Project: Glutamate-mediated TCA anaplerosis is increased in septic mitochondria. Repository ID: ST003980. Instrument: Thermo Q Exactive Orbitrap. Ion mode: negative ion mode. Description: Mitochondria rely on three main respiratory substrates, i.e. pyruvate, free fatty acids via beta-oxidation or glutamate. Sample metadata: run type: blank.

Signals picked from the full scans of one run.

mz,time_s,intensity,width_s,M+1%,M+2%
308.149,1432,8.5e6,8,14,1
128.108,1433,2.1e7,7,8,-
139.077,1433,6.0e6,3,-,-
141.017,1435,2.3e7,15,-,-
212.076,1435,1.1e7,5,-,-
159.103,1436,1.9e7,3,-,-
139.077,1437,2.8e7,3,-,-
139.077,1440,4.6e7,4,-,-
211.135,1441,4.6e7,14,13,1
141.017,1441,2.5e7,6,-,-
212.076,1441,1.1e7,16,-,-
140.080,1441,4.4e6,15,5,-
139.077,1443,3.5e7,2,0,1
282.208,1444,8.7e6,9,17,1
139.077,1445,4.3e7,7,-,-
141.017,1455,2.1e7,5,-,-
156.103,1455,5.8e6,3,-,-
399.324,1458,4.5e6,18,24,3
156.103,1458,9.3e6,4,9,-
139.077,1458,7.5e6,3,-,-
288.182,1458,4.7e6,10,15,-
339.302,1458,4.4e6,16,21,2
141.017,1467,2.3e7,2,-,-
212.076,1467,9.6e6,22,-,-
141.017,1475,2.2e7,9,-,-
242.141,1475,1.4e7,3,-,-
159.103,1476,1.7e7,8,-,-
87.045,1476,6.1e6,13,-,-
141.017,1476,2.1e7,3,-,-
212.076,1477,9.4e6,4,-,-
366.264,1477,4.2e6,8,21,2
284.260,1479,6.1e7,9,18,1
141.017,1480,2.1e7,2,-,-
139.077,1481,5.4e6,11,-,-
212.076,1482,1.0e7,11,-,-
214.182,1486,3.2e6,187,-,-
159.103,1486,1.6e7,20,-,-
87.045,1487,5.7e6,2,-,-
210.151,1491,2.4e7,5,-,-
141.017,1491,2.0e7,3,-,-
87.045,1491,5.1e6,2,-,-
170.119,1493,1.2e7,2,-,-
390.152,1493,4.4e6,14,18,2
308.149,1494,2.3e7,4,15,1
226.145,1494,1.4e8,3,13,1
210.150,1494,1.2e8,3,-,-
73.030,1494,2.4e7,7,4,-
475.280,1495,2.3e7,6,26,3
453.298,1495,1.2e7,5,24,3
724.412,1495,4.8e6,6,42,10
73.030,1495,2.2e7,2,4,1
170.119,1495,1.9e7,3,0,-
308.149,1497,2.2e7,7,-,-
240.161,1498,4.3e6,4,16,-
210.150,1499,4.0e8,9,13,1
141.017,1501,2.1e7,7,-,-
87.045,1501,6.3e6,13,-,-
141.017,1506,2.3e7,3,-,-
87.045,1506,5.6e6,9,-,-
159.103,1506,1.3e7,10,-,-
141.017,1511,2.2e7,3,-,-
236.097,1513,5.8e6,7,9,4
159.103,1513,1.4e7,2,-,-
87.045,1513,5.9e6,2,-,-
156.103,1515,9.1e6,3,-,-
141.017,1516,2.4e7,8,-,-
159.103,1516,1.5e7,2,-,-
87.045,1516,6.5e6,16,-,-
159.103,1518,1.4e7,6,-,-
156.103,1518,1.3e7,4,9,-
242.177,1521,7.2e6,8,15,-
311.198,1526,4.9e6,8,15,-
134.007,1527,5.4e6,7,8,5
298.203,1528,3.4e6,8,18,-
159.103,1531,1.4e7,13,-,-
211.135,1531,7.7e6,10,13,1
236.097,1531,3.5e6,6,8,4
228.161,1535,6.3e6,8,-,-
227.177,1537,3.4e6,23,-,-
340.250,1538,3.7e6,6,21,2
159.103,1539,1.3e7,54,-,-
87.045,1539,5.6e6,15,-,-
141.092,1541,4.4e6,10,9,-
295.204,1545,6.9e6,7,17,1
228.161,1548,4.4e6,8,13,-
208.102,1550,7.5e6,6,8,4
298.203,1551,6.6e6,7,16,1
87.045,1552,4.9e6,2,-,-
143.108,1553,4.9e6,8,9,-
87.045,1555,5.8e6,2,-,-
87.045,1560,7.7e6,14,-,-
240.161,1561,7.5e6,7,14,-
226.182,1571,4.4e6,10,14,-
212.076,1575,1.2e7,78,-,-
298.203,1575,5.3e6,6,17,-
87.045,1576,5.4e6,7,-,-
230.177,1576,3.5e6,19,13,-
141.017,1577,2.3e7,2,-,-
227.130,1578,4.0e6,7,15,-
87.045,1580,5.4e6,3,-,-
141.017,1580,2.3e7,3,-,-
141.017,1582,2.4e7,13,-,-
87.045,1582,5.3e6,6,-,-
212.076,1587,1.3e7,17,-,-
87.045,1587,5.4e6,2,-,-
87.045,1589,5.3e6,3,-,-
281.224,1589,3.8e6,8,17,-
223.029,1591,5.7e6,7,5,9
239.060,1591,4.2e6,7,7,10
87.045,1594,5.5e6,6,-,-
87.045,1597,4.9e6,3,-,-
145.087,1597,4.6e6,2,-,-
298.203,1599,2.0e7,6,16,1
224.166,1599,2.0e7,8,14,1
210.151,1599,9.4e6,60,-,-
145.087,1599,7.4e6,5,9,-
385.272,1601,1.5e7,6,21,2
326.234,1607,3.4e6,8,20,-
140.108,1608,4.5e6,8,8,-
299.235,1608,4.1e6,17,-,-
266.213,1608,3.7e6,8,16,-
87.045,1608,5.3e6,12,-,-
211.135,1608,4.1e6,8,13,-
282.208,1610,1.5e7,8,17,1
159.103,1611,1.0e7,9,-,-
198.187,1612,4.2e6,6,13,-
221.155,1614,5.1e6,6,14,-
293.177,1615,2.8e7,6,19,1
236.106,1615,7.4e6,6,14,1
156.103,1622,6.1e6,13,10,-
159.103,1625,1.1e7,17,-,-
344.245,1629,1.7e7,8,19,2
87.045,1629,5.4e6,14,-,-
199.146,1629,4.4e6,8,11,-
348.266,1630,5.8e6,8,22,2
339.302,1632,3.3e6,10,22,-
159.103,1638,1.0e7,13,-,-
87.045,1640,5.1e6,10,-,-
212.076,1641,1.3e7,44,-,-
87.045,1645,5.2e6,4,-,-
265.229,1646,5.0e6,10,16,1
212.076,1649,1.4e7,16,-,-
141.017,1650,2.2e7,17,-,-
159.103,1650,1.1e7,13,-,-
87.045,1653,5.4e6,8,-,-
275.187,1653,3.6e6,13,15,-
87.045,1657,6.4e6,16,-,-
449.265,1658,4.4e6,6,25,4
367.261,1659,5.2e7,6,22,2
157.124,1660,1.8e7,2,-,-
239.127,1661,4.0e6,6,12,-
157.124,1662,2.4e7,5,10,-
282.208,1663,4.5e6,31,17,-
326.307,1665,1.8e7,6,20,2
159.103,1665,9.7e6,6,-,-
210.151,1665,5.9e6,132,-,-
141.017,1668,2.2e7,20,-,-
87.045,1673,5.3e6,2,-,-
159.103,1676,1.0e7,12,-,-
87.045,1683,5.2e6,17,-,-
159.103,1683,9.4e6,6,-,-
141.017,1684,1.7e7,2,-,-
212.076,1684,1.5e7,30,-,-
230.177,1684,1.5e7,6,13,1
312.180,1684,1.3e7,6,15,1
394.184,1684,3.7e6,6,18,-
337.287,1690,4.0e6,9,21,-
141.017,1690,2.0e7,5,-,-
159.103,1692,1.0e7,52,-,-
87.045,1692,5.1e6,3,-,-
212.076,1693,1.4e7,5,-,-
141.017,1694,1.9e7,3,-,-
255.234,1696,3.0e7,8,-,-
141.017,1697,2.1e7,11,-,-
277.182,1697,5.8e6,6,19,2
326.307,1699,6.1e6,8,22,2
255.234,1702,6.0e7,6,-,-
283.265,1702,1.0e7,162,-,-
409.345,1703,3.0e7,7,26,3
256.229,1703,6.4e6,7,17,1
282.208,1705,7.3e6,6,17,1
272.224,1706,3.9e6,8,15,-
212.076,1712,1.7e7,11,-,-
248.081,1712,4.8e6,2,20,-
255.234,1713,1.3e8,10,-,-
110.976,1714,6.4e6,168,-,-
409.345,1716,1.5e7,7,26,3
212.076,1717,1.6e7,5,-,-
337.237,1718,9.6e6,33,-,-
255.234,1719,1.5e8,6,-,-
367.261,1719,3.6e6,6,20,3
141.017,1720,1.5e7,11,-,-
255.234,1724,1.6e8,5,18,1
212.076,1724,1.7e7,9,-,-
141.017,1725,1.4e7,3,-,-
171.139,1725,1.2e7,3,10,-
212.076,1729,1.8e7,2,-,-
255.234,1729,1.5e8,6,-,-
141.017,1729,1.7e7,9,-,-
110.976,1730,6.8e6,16,-,-
87.045,1732,5.6e6,36,-,-
212.076,1733,1.6e7,5,-,-
212.076,1737,1.6e7,11,-,-
141.017,1737,1.5e7,6,-,-
347.235,1737,3.3e6,5,20,-
221.155,1740,6.9e6,2,-,-
221.155,1743,3.4e7,6,16,1
159.103,1745,8.4e6,7,-,-
212.076,1747,1.6e7,5,-,-
141.017,1747,1.4e7,6,-,-
351.266,1749,7.1e6,6,22,2
141.017,1749,1.4e7,5,-,-
255.234,1751,6.4e7,9,17,-
141.017,1752,1.4e7,2,-,-
212.076,1756,1.6e7,4,-,-
233.155,1756,6.8e6,2,-,-
233.155,1757,8.0e6,5,16,1
159.103,1758,7.6e6,5,-,-
212.076,1761,1.7e7,10,-,-
141.017,1761,1.5e7,10,-,-
159.103,1761,8.5e6,14,-,-
265.149,1762,3.9e7,5,13,5
297.154,1768,1.7e7,2,-,-
212.076,1770,1.7e7,3,-,-
141.017,1770,1.2e7,3,-,-
297.154,1772,7.1e7,6,17,4
415.330,1774,7.2e6,6,23,3
355.309,1774,4.9e6,7,20,-
297.154,1776,5.0e7,5,-,-
141.017,1777,1.2e7,2,-,-
159.103,1778,7.2e6,160,-,-
141.017,1778,1.3e7,4,-,-
266.213,1780,4.3e6,5,-,-
141.017,1782,1.2e7,20,-,-
266.213,1782,5.3e6,5,17,1
311.169,1786,4.6e6,6,-,-
255.234,1788,1.3e7,3,-,-
309.175,1789,1.0e7,4,15,95
311.169,1793,1.5e7,5,-,-
311.169,1797,1.6e7,4,1,-
210.151,1798,3.5e6,6,-,-
212.076,1799,1.9e7,11,-,-
311.169,1799,9.7e7,2,-,-
255.234,1799,1.2e7,2,-,-
313.165,1800,4.3e6,2,-,-
353.201,1802,7.1e6,5,19,4
311.169,1803,2.0e8,7,19,4
212.076,1803,1.8e7,3,-,-
141.017,1804,1.1e7,5,-,-
110.976,1804,7.0e6,214,-,-
125.097,1804,3.5e6,7,8,-
212.076,1804,1.8e7,3,-,-
141.017,1808,1.1e7,6,-,-
391.290,1816,1.5e7,99,-,-
210.151,1817,4.6e6,43,-,-
250.146,1817,3.3e6,2,-,-
141.017,1818,1.0e7,17,-,-
212.076,1819,1.7e7,12,-,-
250.146,1820,2.7e7,6,15,1
199.171,1825,5.8e6,2,-,-
293.180,1825,9.3e6,5,14,4
199.171,1827,1.8e7,5,13,-
362.256,1828,3.7e6,7,18,-
205.160,1829,4.0e7,2,-,-
311.169,1829,5.0e6,25,-,-
325.185,1831,1.5e8,8,19,4
205.160,1831,4.6e7,3,15,1
282.253,1831,4.5e6,4,-,-
212.076,1834,2.0e7,3,-,-
413.376,1834,3.2e6,6,25,-
282.253,1835,8.4e6,4,9,-
281.249,1838,4.8e7,13,20,-
212.076,1838,2.0e7,8,-,-
141.017,1843,9.4e6,31,-,-
339.201,1844,4.2e6,9,-,-
125.097,1844,3.6e6,6,8,-
212.076,1845,1.9e7,2,-,-
269.213,1848,3.8e6,6,17,-
212.076,1849,1.8e7,4,-,-
255.234,1851,8.9e6,5,-,-
212.076,1852,1.8e7,2,-,-
391.289,1852,1.6e7,195,20,4
339.201,1852,1.1e7,9,-,-
309.281,1852,3.2e6,21,21,-
212.076,1854,1.9e7,3,-,-
212.076,1857,1.8e7,3,-,-
339.201,1860,7.4e7,7,20,4
212.076,1860,2.0e7,8,-,-
255.234,1860,9.4e6,9,-,-
271.229,1863,4.6e6,16,17,-
405.288,1864,5.4e6,6,22,3
281.249,1867,7.6e6,15,-,-
413.376,1867,7.4e6,26,-,-
212.076,1869,1.9e7,3,-,-
141.017,1874,7.9e6,10,-,-
255.234,1876,7.3e6,5,-,-
212.076,1878,1.9e7,9,-,-
255.234,1880,8.2e6,7,-,-
212.076,1882,1.8e7,4,-,-
212.076,1885,1.9e7,10,-,-
255.234,1885,7.9e6,2,-,-
141.017,1885,7.8e6,4,-,-
331.268,1885,4.1e6,267,-,-
87.045,1885,4.0e6,192,-,-
141.017,1889,7.5e6,11,-,-
212.076,1894,1.8e7,5,-,-
212.076,1901,1.8e7,6,-,-
255.234,1901,7.5e6,7,-,-
141.017,1901,7.4e6,5,-,-
254.250,1901,4.3e6,6,17,-
427.392,1902,1.3e7,6,25,3
255.234,1906,7.0e6,3,-,-
212.076,1907,1.7e7,8,-,-
141.017,1910,8.0e6,2,-,-
255.234,1910,7.4e6,13,-,-
413.376,1912,6.1e6,7,26,3
254.372,1914,7.9e7,5,15,1
253.366,1915,1.7e7,6,4,-
141.017,1915,7.1e6,8,-,-
212.076,1916,1.7e7,9,-,-
227.202,1919,5.8e6,2,-,-
228.206,1922,5.2e6,3,4,-
255.234,1923,7.5e6,3,-,-
227.202,1923,3.6e7,6,15,1
141.017,1924,7.7e6,8,-,-
414.302,1925,1.1e7,8,28,4
388.298,1926,4.0e6,7,24,3
141.017,1931,7.7e6,6,-,-
212.076,1933,1.8e7,5,-,-
299.202,1933,8.9e6,3,22,2
141.017,1938,7.1e6,7,-,-
427.392,1939,1.2e7,7,26,4
254.250,1939,4.1e6,8,16,2
212.076,1939,1.8e7,3,-,-
255.234,1940,6.7e6,5,-,-
816.573,1941,4.1e6,226,-,-
141.017,1945,7.6e6,3,-,-
212.076,1946,1.8e7,6,-,-
141.017,1949,7.5e6,8,-,-
255.234,1950,7.6e6,15,-,-
253.218,1952,5.0e6,4,-,-
212.076,1957,1.8e7,4,-,-
345.284,1958,3.8e6,117,-,-
241.218,1961,3.7e6,7,18,-
253.218,1962,1.1e7,8,18,1
212.076,1964,1.7e7,7,-,-
141.017,1964,7.4e6,5,-,-
212.076,1969,1.7e7,5,-,-
212.076,1971,1.9e7,9,-,-
345.284,1972,4.0e6,9,18,-
505.376,1975,5.6e6,189,-,-
255.234,1976,7.4e6,13,-,-
241.218,1976,4.8e6,2,-,-
241.218,1979,1.4e7,6,16,1
141.017,1979,7.4e6,8,-,-
345.284,1980,3.9e6,31,-,-
212.076,1984,1.7e7,3,-,-
255.234,1984,6.9e6,3,-,-
549.465,1985,5.3e6,16,35,7
283.265,1985,4.5e6,5,-,-
212.076,1987,1.8e7,2,-,-
283.265,1990,4.5e6,3,-,-
279.234,1997,2.4e7,8,19,2
212.076,1999,1.8e7,13,-,-
255.234,2002,7.1e6,8,-,-
141.017,2003,7.6e6,6,-,-
885.545,2004,4.6e6,42,-,-
212.076,2007,1.8e7,6,-,-
141.017,2007,8.5e6,7,-,-
810.527,2009,3.4e6,50,-,-
255.234,2012,6.9e6,5,-,-
212.076,2013,1.7e7,2,-,-
141.017,2014,9.3e6,3,-,-
212.076,2017,1.8e7,5,-,-
405.305,2018,7.6e6,245,-,-
255.234,2018,7.6e6,10,-,-
345.284,2019,4.4e6,31,19,-
212.076,2024,1.9e7,8,-,-
212.076,2029,1.9e7,6,-,-
141.017,2031,1.5e7,2,-,-
283.265,2036,2.1e7,6,-,-
284.268,2039,4.9e6,8,-,-
283.265,2042,2.6e7,12,18,2
141.017,2043,2.5e7,5,-,-
212.076,2045,1.5e7,3,-,-
365.268,2045,3.3e6,16,-,-
345.016,2051,5.4e6,16,9,-
212.076,2054,1.2e7,5,-,-
141.017,2057,5.1e7,4,-,-
427.020,2057,4.5e6,26,11,10
141.017,2059,5.3e7,5,-,-
469.031,2061,1.4e7,23,14,3
551.034,2061,8.6e6,20,15,4
715.038,2061,4.4e6,16,21,6
387.027,2061,2.0e7,25,12,2
633.036,2061,5.6e6,17,18,4
141.017,2062,5.9e7,5,4,1
305.024,2062,1.7e7,29,8,2
223.021,2062,1.0e7,34,-,-
212.076,2068,1.1e7,12,-,-
